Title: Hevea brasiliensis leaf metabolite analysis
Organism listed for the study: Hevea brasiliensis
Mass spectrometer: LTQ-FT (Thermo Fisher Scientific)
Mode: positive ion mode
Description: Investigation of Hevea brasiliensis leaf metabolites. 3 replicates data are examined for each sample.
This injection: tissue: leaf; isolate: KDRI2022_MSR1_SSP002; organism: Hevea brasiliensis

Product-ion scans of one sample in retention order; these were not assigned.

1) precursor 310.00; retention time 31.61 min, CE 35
strong (>30%): 282.02 246.06 267.91
medium (5-30%): 244.07 204.11 247.05 201.98 245.24 209.09 176.99
weak (<5%): 208.10

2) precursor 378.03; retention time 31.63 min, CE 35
strong (>30%): 309.97

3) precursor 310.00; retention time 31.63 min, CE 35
strong (>30%): 282.00 246.05 267.93
medium (5-30%): 244.05 204.00 202.05 247.14 245.24 209.14 177.07 208.03
weak (<5%): 175.07 239.96

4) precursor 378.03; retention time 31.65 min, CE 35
strong (>30%): 309.96

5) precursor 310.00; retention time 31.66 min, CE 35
strong (>30%): 282.03 246.06 267.94
medium (5-30%): 244.07 204.09 201.99 247.06 209.10 176.98 245.23 208.14
weak (<5%): 211.16

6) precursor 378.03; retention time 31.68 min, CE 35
strong (>30%): 309.99

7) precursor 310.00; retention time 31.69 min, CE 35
strong (>30%): 281.99 246.07 267.93
medium (5-30%): 244.06 203.99 201.99 245.23 247.14 209.14 177.08 208.13
weak (<5%): 211.16 239.95

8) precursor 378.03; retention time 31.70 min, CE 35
strong (>30%): 309.98

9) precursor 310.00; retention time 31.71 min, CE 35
strong (>30%): 281.97 246.08 267.93
medium (5-30%): 244.05 203.96 202.01 247.14 245.17 176.98 209.11
weak (<5%): 208.08 240.05 210.11

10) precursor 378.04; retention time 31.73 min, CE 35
strong (>30%): 309.98

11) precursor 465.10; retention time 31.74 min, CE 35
strong (>30%): 303.11

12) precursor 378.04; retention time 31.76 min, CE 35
strong (>30%): 310.00
